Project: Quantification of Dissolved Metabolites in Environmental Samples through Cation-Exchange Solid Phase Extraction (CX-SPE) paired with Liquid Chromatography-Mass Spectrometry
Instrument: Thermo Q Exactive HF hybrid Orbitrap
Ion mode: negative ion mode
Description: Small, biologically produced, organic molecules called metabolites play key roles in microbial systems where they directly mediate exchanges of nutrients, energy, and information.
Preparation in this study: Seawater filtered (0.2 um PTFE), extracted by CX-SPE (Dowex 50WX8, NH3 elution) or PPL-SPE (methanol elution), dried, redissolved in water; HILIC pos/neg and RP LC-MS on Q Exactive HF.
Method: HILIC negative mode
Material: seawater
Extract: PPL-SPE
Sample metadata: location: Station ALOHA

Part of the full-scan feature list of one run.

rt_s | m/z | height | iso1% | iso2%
498 | 61.987 | 1.5e6 | - | -
499 | 330.862 | 5.8e5 | 14 | 106
514 | 170.996 | 4.5e5 | - | -
518 | 248.974 | 2.5e7 | 2 | -
518 | 106.040 | 1.1e7 | 5 | 3
518 | 80.916 | 8.7e6 | - | -
518 | 78.918 | 7.9e6 | - | -
518 | 107.035 | 7.3e6 | 4 | -
518 | 132.056 | 3.7e6 | 7 | -
518 | 109.040 | 3.4e6 | 6 | -
518 | 61.987 | 3.4e6 | - | -
518 | 121.051 | 3.2e6 | - | -
518 | 145.051 | 2.9e6 | 7 | 3
518 | 82.040 | 2.6e6 | - | -
518 | 66.009 | 1.7e6 | - | -
518 | 131.035 | 1.6e6 | - | -
518 | 148.051 | 1.4e6 | - | -
518 | 171.067 | 1.4e6 | 8 | -
518 | 157.051 | 1.4e6 | - | -
518 | 120.056 | 1.2e6 | 6 | -
518 | 134.035 | 1.1e6 | - | -
518 | 163.062 | 1.0e6 | 8 | -
518 | 159.067 | 9.7e5 | 8 | -
518 | 136.051 | 9.5e5 | - | -
518 | 90.009 | 9.4e5 | - | -
518 | 122.035 | 8.9e5 | - | -
518 | 135.067 | 8.0e5 | - | -
518 | 173.083 | 7.4e5 | - | -
518 | 175.062 | 6.9e5 | - | -
518 | 150.067 | 6.2e5 | - | -
518 | 200.094 | 6.2e5 | - | -
518 | 162.067 | 6.0e5 | - | -
518 | 95.024 | 6.0e5 | - | -
518 | 108.019 | 5.9e5 | - | -
518 | 160.062 | 5.9e5 | - | -
518 | 142.916 | 5.6e5 | - | -
518 | 179.057 | 5.6e5 | - | -
518 | 140.919 | 5.6e5 | - | -
518 | 123.055 | 5.4e5 | - | -
518 | 146.072 | 5.2e5 | - | -
518 | 202.073 | 5.1e5 | - | -
518 | 124.051 | 4.8e5 | - | -
518 | 134.072 | 4.8e5 | - | -
518 | 184.062 | 4.4e5 | - | -
518 | 225.090 | 4.2e5 | - | -
518 | 104.024 | 4.0e5 | - | -
518 | 138.067 | 3.8e5 | - | -
518 | 149.046 | 3.7e5 | - | -
518 | 201.078 | 3.4e5 | - | -
518 | 94.040 | 3.4e5 | - | -
518 | 161.046 | 3.3e5 | - | -
518 | 158.047 | 3.1e5 | - | -
518 | 97.040 | 2.9e5 | - | -
518 | 67.029 | 2.8e5 | - | -
519 | 91.029 | 1.3e6 | 6 | -
519 | 118.040 | 1.1e6 | - | -
519 | 133.051 | 1.1e6 | - | -
519 | 130.040 | 8.8e5 | 7 | -
519 | 147.067 | 8.0e5 | - | -
519 | 105.045 | 6.0e5 | - | -
519 | 186.078 | 5.8e5 | - | -
519 | 189.078 | 4.8e5 | - | -
519 | 198.078 | 4.8e5 | - | -
519 | 172.062 | 4.5e5 | - | -
519 | 177.078 | 4.1e5 | - | -
519 | 144.056 | 4.0e5 | - | -
519 | 108.056 | 3.4e5 | - | -
519 | 187.062 | 3.2e5 | - | -
519 | 185.083 | 3.0e5 | - | -
519 | 133.040 | 3.0e5 | - | -
519 | 119.024 | 3.0e5 | - | -
519 | 216.089 | 2.9e5 | - | -
519 | 210.079 | 2.9e5 | - | -
519 | 173.046 | 2.8e5 | - | -
528 | 61.987 | 2.6e6 | - | -
528 | 82.040 | 1.1e6 | - | -
528 | 66.009 | 5.1e5 | - | -
528 | 108.019 | 2.8e5 | - | -
531 | 154.947 | 1.3e6 | - | -
532 | 172.958 | 2.8e6 | - | -
533 | 173.957 | 2.9e5 | - | -
534 | 65.997 | 3.3e5 | - | -
537 | 80.916 | 1.1e6 | - | -
537 | 121.051 | 1.1e6 | 5 | -
537 | 78.918 | 8.1e5 | - | -
537 | 82.040 | 8.0e5 | - | -
537 | 122.035 | 4.9e5 | - | -
537 | 66.009 | 4.0e5 | - | -
542 | 286.913 | 9.3e5 | - | -
542 | 288.910 | 4.3e5 | - | -
545 | 122.035 | 2.9e5 | - | -
549 | 169.834 | 5.0e5 | - | -
549 | 167.836 | 3.8e5 | - | -
550 | 187.097 | 5.6e5 | 12 | -
554 | 209.934 | 4.5e5 | - | -
561 | 132.867 | 5.0e5 | - | -
561 | 134.864 | 3.4e5 | - | -
562 | 223.029 | 3.0e5 | - | -
565 | 208.935 | 4.6e6 | - | -
565 | 246.058 | 3.8e6 | 7 | 36
565 | 92.927 | 2.3e6 | - | -
565 | 210.932 | 1.9e6 | - | -
565 | 96.969 | 1.5e6 | - | -
565 | 196.065 | 1.3e6 | 7 | 4
565 | 98.966 | 6.0e5 | - | -
565 | 330.920 | 5.5e5 | 24 | 45
565 | 134.894 | 5.4e5 | - | -
565 | 70.945 | 5.1e5 | - | -
565 | 72.942 | 4.3e5 | - | -
565 | 128.998 | 3.7e5 | - | -
565 | 258.922 | 3.2e5 | - | -
565 | 96.921 | 2.8e5 | - | -
566 | 94.924 | 1.6e6 | - | -
566 | 312.909 | 4.5e5 | 26 | 43
566 | 225.026 | 3.3e5 | - | -
567 | 257.940 | 3.7e5 | - | -
568 | 61.987 | 2.3e6 | - | -
568 | 126.904 | 6.4e5 | - | -
568 | 140.071 | 2.8e5 | - | -
570 | 197.808 | 4.9e5 | - | -
570 | 195.811 | 3.6e5 | - | -
585 | 206.047 | 3.4e5 | - | -
600 | 105.045 | 4.6e5 | - | -
600 | 173.082 | 2.8e5 | - | -
602 | 61.001 | 4.3e5 | - | -
608 | 128.032 | 1.7e6 | 2 | 4
610 | 61.987 | 2.1e6 | - | -
614 | 231.088 | 3.0e5 | 13 | -
627 | 61.001 | 4.2e5 | - | -
628 | 129.018 | 3.5e5 | - | -
638 | 61.987 | 2.1e6 | - | -
643 | 195.051 | 4.2e5 | - | -
647 | 155.009 | 3.2e5 | - | -
648 | 120.056 | 6.6e5 | - | -
648 | 131.036 | 5.2e5 | - | -
657 | 105.045 | 5.4e5 | - | -
661 | 154.947 | 2.3e6 | - | -
662 | 95.979 | 1.4e6 | - | -
665 | 76.969 | 4.4e6 | - | -
665 | 121.029 | 4.6e5 | - | -
670 | 65.013 | 9.2e5 | - | -
670 | 105.045 | 4.2e5 | - | -
670 | 174.954 | 3.6e5 | - | -
671 | 172.957 | 5.1e6 | - | -
671 | 135.944 | 6.6e5 | 4 | -
671 | 173.957 | 5.2e5 | 19 | -
674 | 77.969 | 3.3e5 | - | -
675 | 96.976 | 9.6e5 | - | -
675 | 232.925 | 9.5e5 | - | -
676 | 94.980 | 2.7e7 | - | -
687 | 165.019 | 1.2e6 | 9 | -
690 | 351.042 | 1.3e6 | 11 | -
691 | 80.964 | 6.3e5 | - | -
693 | 61.987 | 2.0e6 | - | -
693 | 61.001 | 4.5e5 | - | -
694 | 122.035 | 3.6e5 | - | -
694 | 90.009 | 3.4e5 | - | -
709 | 100.985 | 4.3e5 | - | -
714 | 66.009 | 3.0e5 | - | -
732 | 61.987 | 1.9e6 | - | -
732 | 122.035 | 2.9e5 | - | -
740 | 122.035 | 3.4e5 | - | -
749 | 100.985 | 4.5e5 | - | -
755 | 61.987 | 1.9e6 | - | -
756 | 132.056 | 1.2e6 | - | -
756 | 122.035 | 3.8e5 | - | -
758 | 147.029 | 3.7e5 | 10 | -
760 | 353.150 | 4.9e6 | 1 | 2
760 | 389.127 | 6.5e5 | - | -
760 | 352.147 | 6.1e5 | - | -
760 | 416.146 | 3.9e5 | - | -
760 | 375.132 | 3.2e5 | - | -
762 | 117.018 | 4.3e5 | - | -
764 | 77.053 | 3.9e5 | - | -
764 | 122.035 | 3.1e5 | - | -
765 | 121.044 | 5.0e6 | 4 | 1
765 | 171.016 | 6.4e5 | - | -
770 | 122.035 | 3.1e5 | - | -
776 | 122.035 | 3.4e5 | - | -
790 | 122.035 | 4.3e5 | - | -
791 | 61.987 | 1.7e6 | - | -
791 | 80.964 | 6.1e5 | - | -
794 | 65.013 | 8.0e5 | - | -
794 | 92.024 | 6.5e5 | 5 | -
794 | 105.045 | 5.2e5 | - | -
794 | 82.029 | 4.9e5 | 5 | -
794 | 81.045 | 4.8e5 | - | -
794 | 66.009 | 4.3e5 | - | -
794 | 122.035 | 4.0e5 | 8 | -
798 | 122.035 | 3.1e5 | - | -
799 | 100.985 | 4.5e5 | - | -
801 | 61.987 | 1.8e6 | - | -
804 | 96.976 | 5.1e5 | - | -
808 | 133.013 | 1.9e6 | 4 | -
808 | 61.987 | 1.7e6 | - | -
808 | 228.932 | 4.3e5 | - | -
811 | 162.960 | 3.9e5 | - | -
814 | 122.035 | 4.4e5 | - | -
828 | 122.035 | 3.4e5 | - | -
834 | 61.987 | 1.4e6 | - | -
836 | 122.035 | 3.8e5 | - | -
841 | 122.035 | 3.4e5 | 8 | -
842 | 61.987 | 1.6e6 | - | -
851 | 61.987 | 1.4e6 | - | -
854 | 122.967 | 3.6e5 | - | -
856 | 61.987 | 1.5e6 | - | -
864 | 122.035 | 4.3e5 | - | -
865 | 61.001 | 2.8e5 | - | -
868 | 105.045 | 5.9e5 | - | -
868 | 118.040 | 5.8e5 | - | -
868 | 130.040 | 5.6e5 | - | -
871 | 122.035 | 4.7e5 | - | -
877 | 61.987 | 1.7e6 | - | -
880 | 61.001 | 2.9e5 | - | -
884 | 158.934 | 2.8e5 | - | -
885 | 105.045 | 5.5e5 | - | -
885 | 90.009 | 4.2e5 | - | -
887 | 88.987 | 1.7e6 | - | -
890 | 61.001 | 4.9e5 | - | -
891 | 66.009 | 3.9e5 | - | -
893 | 96.959 | 7.4e7 | 0 | 5
893 | 194.927 | 5.8e6 | - | -
893 | 62.996 | 3.9e6 | - | -
893 | 118.941 | 2.5e6 | - | -
893 | 174.937 | 1.4e6 | - | -
893 | 97.958 | 6.3e5 | - | -
893 | 196.923 | 4.9e5 | - | -
894 | 252.915 | 1.3e6 | - | -
894 | 79.956 | 4.0e5 | - | -
894 | 61.996 | 3.5e5 | - | -
895 | 61.017 | 3.7e5 | - | -
896 | 216.909 | 1.2e6 | - | -
896 | 270.926 | 3.9e5 | - | -
907 | 61.987 | 1.5e6 | - | -
907 | 172.957 | 1.1e6 | - | -
912 | 154.947 | 5.2e5 | - | -
924 | 100.985 | 4.3e5 | - | -
926 | 61.987 | 1.5e6 | - | -
928 | 122.035 | 5.0e5 | 6 | -
929 | 82.029 | 4.7e5 | - | -
930 | 61.996 | 3.6e5 | - | -
931 | 61.987 | 1.7e6 | - | -
938 | 135.944 | 5.0e5 | - | -
942 | 122.035 | 4.4e5 | - | -
951 | 61.987 | 1.3e6 | - | -
955 | 118.941 | 3.8e5 | - | -
956 | 100.985 | 4.5e5 | - | -
965 | 61.001 | 3.9e5 | - | -
967 | 100.985 | 4.3e5 | - | -
968 | 61.987 | 1.3e6 | - | -
970 | 134.894 | 3.1e5 | - | -
971 | 116.928 | 2.7e6 | - | -
971 | 194.906 | 1.5e6 | - | -
971 | 195.906 | 2.7e5 | - | -
972 | 117.928 | 3.1e5 | - | -
976 | 61.987 | 1.4e6 | - | -
978 | 120.056 | 6.8e5 | - | -
978 | 122.035 | 5.2e5 | - | -
982 | 61.987 | 1.2e6 | - | -
991 | 61.987 | 1.2e6 | - | -
1003 | 61.987 | 1.3e6 | - | -
1004 | 122.035 | 3.6e5 | - | -
1016 | 120.056 | 5.8e5 | - | -
1016 | 122.035 | 5.1e5 | - | -
1029 | 61.987 | 1.3e6 | - | -
1029 | 61.001 | 4.0e5 | - | -
1031 | 95.979 | 5.1e5 | - | -
1032 | 105.045 | 5.7e5 | - | -
1033 | 80.964 | 4.1e5 | - | -
1036 | 130.040 | 5.0e5 | - | -
1043 | 120.056 | 5.4e5 | - | -
1044 | 61.987 | 1.1e6 | - | -
1044 | 82.029 | 5.5e5 | - | -
1044 | 107.024 | 3.7e5 | - | -
1049 | 61.987 | 1.3e6 | - | -
1050 | 226.054 | 5.1e5 | - | -
1050 | 80.964 | 4.8e5 | - | -
1062 | 120.056 | 5.7e5 | - | -
1063 | 82.029 | 5.6e5 | - | -
1065 | 116.928 | 3.9e5 | - | -
1066 | 61.987 | 1.3e6 | - | -
1066 | 61.001 | 3.5e5 | - | -
1081 | 80.964 | 5.4e5 | - | -
1086 | 61.987 | 1.4e6 | - | -
1086 | 61.001 | 3.9e5 | - | -
1090 | 122.035 | 7.5e5 | - | -
1090 | 118.040 | 6.5e5 | - | -
1090 | 134.035 | 6.0e5 | - | -
1095 | 61.987 | 1.2e6 | - | -
1100 | 82.029 | 6.7e5 | - | -
1100 | 134.035 | 6.2e5 | - | -
1100 | 86.024 | 4.4e5 | - | -
1105 | 61.987 | 1.2e6 | - | -
1109 | 100.985 | 4.6e5 | - | -
1126 | 100.985 | 5.0e5 | - | -
1126 | 61.996 | 2.8e5 | - | -
1127 | 80.964 | 4.4e5 | - | -
1133 | 105.045 | 6.4e5 | - | -
1141 | 61.987 | 1.3e6 | - | -
1147 | 123.055 | 4.9e5 | - | -
1147 | 121.040 | 3.6e5 | - | -
1147 | 93.008 | 3.4e5 | - | -
1148 | 105.045 | 6.5e5 | - | -
1148 | 133.051 | 4.6e5 | - | -
1149 | 61.987 | 1.1e6 | - | -
1156 | 100.985 | 4.5e5 | - | -
1162 | 61.987 | 1.1e6 | - | -
1162 | 122.967 | 3.6e5 | - | -
1168 | 61.987 | 1.2e6 | - | -
1172 | 95.979 | 4.4e5 | - | -
1177 | 61.017 | 2.9e5 | - | -
1196 | 61.987 | 1.2e6 | - | -
1196 | 61.001 | 4.1e5 | - | -
1198 | 105.045 | 7.3e5 | - | -
1202 | 100.985 | 4.8e5 | - | -
1202 | 95.979 | 4.7e5 | - | -
1215 | 61.987 | 1.4e6 | - | -
1215 | 80.964 | 5.4e5 | - | -
1221 | 173.083 | 2.8e5 | - | -
1224 | 65.013 | 1.3e6 | - | -
1224 | 81.045 | 6.9e5 | 6 | -
1224 | 95.024 | 5.9e5 | - | -
1224 | 111.055 | 3.7e5 | - | -
1233 | 95.979 | 4.7e5 | - | -
1235 | 61.987 | 1.2e6 | - | -
1248 | 61.987 | 1.2e6 | - | -
1248 | 95.979 | 4.8e5 | - | -
1253 | 61.996 | 3.0e5 | - | -
1255 | 82.040 | 7.4e5 | - | -
1256 | 107.043 | 5.0e5 | - | -
1258 | 156.012 | 8.5e6 | 6 | 4
1259 | 61.987 | 1.3e6 | - | -
1259 | 124.051 | 6.5e5 | - | -
1259 | 146.072 | 3.2e5 | - | -
1259 | 172.062 | 3.2e5 | 14 | -
1259 | 118.941 | 2.7e5 | - | -
1260 | 106.040 | 1.1e7 | - | -
1260 | 107.035 | 4.4e6 | - | -
1260 | 109.040 | 3.6e6 | - | -
1260 | 83.024 | 3.5e6 | - | -
1260 | 91.029 | 1.9e6 | - | -
1260 | 145.051 | 1.6e6 | 11 | -
1260 | 68.013 | 1.4e6 | 5 | -
1260 | 136.051 | 1.3e6 | - | -
1260 | 122.035 | 1.3e6 | - | -
1260 | 134.035 | 1.2e6 | - | -
1260 | 92.024 | 1.2e6 | 5 | 19
1260 | 131.035 | 1.1e6 | - | -
1260 | 163.062 | 1.1e6 | - | -
1260 | 121.051 | 1.0e6 | 6 | -
1260 | 81.045 | 9.1e5 | - | -
1260 | 118.040 | 8.7e5 | - | -
1260 | 66.009 | 7.3e5 | - | -
1260 | 107.024 | 7.3e5 | - | -
1260 | 150.067 | 7.0e5 | - | -
1260 | 110.035 | 6.9e5 | - | -
1260 | 171.067 | 6.8e5 | - | -
1260 | 133.051 | 6.8e5 | - | -
1260 | 159.067 | 6.4e5 | 10 | -
1260 | 175.062 | 6.2e5 | - | -
1260 | 123.055 | 6.0e5 | - | -
1260 | 108.019 | 5.9e5 | - | -
1260 | 162.067 | 5.2e5 | 11 | -
1260 | 121.040 | 5.1e5 | - | -
1260 | 149.046 | 4.9e5 | - | -
1260 | 186.078 | 4.6e5 | 11 | 12
1260 | 97.040 | 4.2e5 | - | -
1260 | 187.062 | 3.8e5 | - | -
1260 | 111.019 | 3.8e5 | - | -
1260 | 111.055 | 3.6e5 | - | -
1260 | 202.073 | 3.5e5 | - | -
1260 | 144.056 | 3.1e5 | - | -
1260 | 164.046 | 2.9e5 | - | -
1261 | 132.056 | 2.2e6 | 8 | -
1261 | 120.056 | 1.0e6 | - | -
1261 | 105.045 | 8.9e5 | - | -
1261 | 80.964 | 6.0e5 | - | -
1261 | 189.078 | 4.4e5 | - | -
1261 | 190.073 | 2.8e5 | - | -
1262 | 90.009 | 6.5e5 | - | -
1262 | 177.078 | 3.5e5 | 10 | -
1262 | 119.024 | 3.4e5 | - | -
1262 | 116.024 | 3.2e5 | - | -
1262 | 133.040 | 3.2e5 | - | -
1263 | 130.040 | 8.4e5 | - | -
1263 | 161.046 | 3.2e5 | - | -
1266 | 61.987 | 1.4e6 | - | -
1266 | 74.993 | 3.2e5 | - | -
1266 | 148.051 | 1.2e6 | - | -
1266 | 157.051 | 7.2e5 | 8 | -
1266 | 125.035 | 4.7e5 | - | -
1266 | 98.024 | 4.6e5 | - | -
1266 | 138.067 | 4.0e5 | - | -
1266 | 146.035 | 3.1e5 | - | -
1271 | 162.960 | 4.4e5 | - | -
1273 | 147.067 | 4.4e5 | - | -
1273 | 160.051 | 3.9e5 | - | -
1273 | 173.046 | 3.1e5 | - | -
1279 | 228.932 | 4.1e5 | - | -
1280 | 96.976 | 3.6e5 | - | -
1281 | 61.987 | 1.3e6 | - | -
1281 | 105.045 | 8.3e5 | - | -
1281 | 94.992 | 8.3e5 | - | -
1281 | 95.024 | 6.8e5 | - | -
1281 | 137.035 | 3.7e5 | - | -
1281 | 152.046 | 3.2e5 | - | -
1281 | 113.035 | 2.8e5 | - | -
1282 | 61.001 | 4.8e5 | - | -
1290 | 82.029 | 1.0e6 | - | -
1290 | 105.045 | 8.7e5 | - | -
1290 | 86.024 | 6.3e5 | - | -
1290 | 111.019 | 3.2e5 | - | -
1290 | 61.001 | 3.1e5 | - | -
